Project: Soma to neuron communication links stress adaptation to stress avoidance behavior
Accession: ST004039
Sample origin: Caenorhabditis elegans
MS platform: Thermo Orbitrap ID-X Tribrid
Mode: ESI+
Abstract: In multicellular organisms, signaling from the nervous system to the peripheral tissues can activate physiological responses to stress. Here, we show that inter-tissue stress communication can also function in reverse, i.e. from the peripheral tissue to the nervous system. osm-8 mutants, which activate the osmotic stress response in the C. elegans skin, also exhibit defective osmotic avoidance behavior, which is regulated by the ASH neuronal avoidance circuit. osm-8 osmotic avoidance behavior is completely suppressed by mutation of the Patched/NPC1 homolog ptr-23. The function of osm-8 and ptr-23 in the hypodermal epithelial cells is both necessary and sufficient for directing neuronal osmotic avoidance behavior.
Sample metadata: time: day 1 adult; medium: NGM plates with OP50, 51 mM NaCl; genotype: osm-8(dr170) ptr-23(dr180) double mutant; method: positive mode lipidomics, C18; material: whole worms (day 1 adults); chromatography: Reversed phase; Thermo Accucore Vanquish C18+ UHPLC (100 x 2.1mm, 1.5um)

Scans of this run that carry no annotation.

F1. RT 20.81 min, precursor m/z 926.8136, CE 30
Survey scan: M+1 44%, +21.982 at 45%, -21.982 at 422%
strong (>30%): 388.4868 372.6290 197.5997 184.0697 148.7591 117.9211 100.2112 100.1120

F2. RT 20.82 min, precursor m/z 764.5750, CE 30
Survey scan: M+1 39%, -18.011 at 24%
strong (>30%): 102.1275
medium (5-30%): 88.1124
weak (<5%): 609.1056 453.8896 124.1424

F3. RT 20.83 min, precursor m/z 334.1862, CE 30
strong (>30%): 161.8178 114.9503 113.6639 96.9763 80.2541

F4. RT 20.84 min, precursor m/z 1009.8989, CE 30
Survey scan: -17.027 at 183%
strong (>30%): 563.4071 114.1993 113.5900

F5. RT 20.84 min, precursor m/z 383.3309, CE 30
strong (>30%): 383.3314 88.1119
medium (5-30%): 194.7828 95.8876

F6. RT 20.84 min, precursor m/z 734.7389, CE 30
strong (>30%): 534.6562 478.6075 364.6516

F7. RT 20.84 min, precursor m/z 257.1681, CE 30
strong (>30%): 257.1672
medium (5-30%): 82.9728 66.0535 58.8953

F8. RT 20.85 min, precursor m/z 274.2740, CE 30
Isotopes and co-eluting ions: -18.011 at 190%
strong (>30%): 274.2744
medium (5-30%): 236.3694 157.5107 147.2412 131.8667 93.5992 75.3170

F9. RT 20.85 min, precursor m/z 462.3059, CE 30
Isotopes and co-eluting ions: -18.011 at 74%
strong (>30%): 102.1276 88.1119
medium (5-30%): 353.5711 208.0579 184.7247 100.3079 59.1676

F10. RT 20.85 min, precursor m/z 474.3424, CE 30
strong (>30%): 102.1275 88.1120 57.0500
medium (5-30%): 250.4528 227.5830 170.6555 127.5935 60.3369

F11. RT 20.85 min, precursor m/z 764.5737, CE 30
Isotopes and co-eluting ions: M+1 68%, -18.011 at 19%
strong (>30%): 102.1275
medium (5-30%): 103.1312 88.1117
weak (<5%): 147.1483

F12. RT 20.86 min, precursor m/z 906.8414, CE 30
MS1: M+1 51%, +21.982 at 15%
strong (>30%): 102.1275
medium (5-30%): 866.6246 714.5261 679.8647 589.5298 554.8029 513.7125 480.6661 288.2404 287.2364 241.9316 211.0693 184.8607 103.1311 95.0859

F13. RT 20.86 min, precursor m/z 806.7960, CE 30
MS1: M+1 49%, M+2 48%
strong (>30%): 727.3131 521.4605 265.9786 184.0733 143.9862 102.1277 88.1123

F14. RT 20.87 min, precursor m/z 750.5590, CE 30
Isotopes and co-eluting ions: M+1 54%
strong (>30%): 88.1120
weak (<5%): 547.0196 304.2870 225.1665

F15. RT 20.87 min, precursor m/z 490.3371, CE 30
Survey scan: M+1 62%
strong (>30%): 102.1279 88.1118
medium (5-30%): 473.4259 150.0838

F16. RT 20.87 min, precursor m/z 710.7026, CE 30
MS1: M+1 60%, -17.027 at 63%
strong (>30%): 300.4875 288.5666 268.4850 158.6514 87.5817

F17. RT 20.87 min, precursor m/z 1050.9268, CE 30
strong (>30%): 868.8931 678.6819 587.7008 263.0314

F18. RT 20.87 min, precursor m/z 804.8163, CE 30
strong (>30%): 528.2087 184.0741

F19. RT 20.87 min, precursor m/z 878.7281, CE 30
strong (>30%): 878.7325
medium (5-30%): 302.9627 143.1537 108.7082

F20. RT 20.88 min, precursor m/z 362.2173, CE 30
strong (>30%): 239.5185 136.6178 102.1283 90.7820 88.3619 88.1120 74.9408 66.5208

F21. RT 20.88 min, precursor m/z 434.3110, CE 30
strong (>30%): 88.1120
medium (5-30%): 194.2787 174.7081 166.8813 109.7597 102.1275 96.8089 88.2952 78.7952 74.1768

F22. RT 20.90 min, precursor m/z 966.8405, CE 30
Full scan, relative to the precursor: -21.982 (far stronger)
strong (>30%): 571.5232 517.2782 206.8461 164.9367

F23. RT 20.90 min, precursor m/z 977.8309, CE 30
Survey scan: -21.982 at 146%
strong (>30%): 509.8220 207.4148 122.4771 112.8060

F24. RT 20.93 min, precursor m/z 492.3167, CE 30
strong (>30%): 102.1275
weak (<5%): 245.1055 88.1120 60.0811

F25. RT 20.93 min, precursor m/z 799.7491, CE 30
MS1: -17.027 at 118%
strong (>30%): 540.4938 539.4984 184.0730 95.0854
medium (5-30%): 571.9999 153.8944

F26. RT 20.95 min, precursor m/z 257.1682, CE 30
strong (>30%): 257.1676
medium (5-30%): 134.9753 133.9553 90.0099

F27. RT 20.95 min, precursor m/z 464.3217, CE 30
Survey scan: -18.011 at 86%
strong (>30%): 102.1277 88.1121 74.0964
medium (5-30%): 284.7693

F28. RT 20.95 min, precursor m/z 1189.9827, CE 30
strong (>30%): 951.7171 133.0761
medium (5-30%): 528.3547 443.4120 360.8030 223.7470

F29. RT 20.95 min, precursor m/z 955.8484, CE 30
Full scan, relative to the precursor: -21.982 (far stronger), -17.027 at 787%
strong (>30%): 729.5977 207.7797 112.8716

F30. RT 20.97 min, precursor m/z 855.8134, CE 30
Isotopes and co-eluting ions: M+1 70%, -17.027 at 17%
strong (>30%): 619.9470 216.6132 131.3250 123.4608
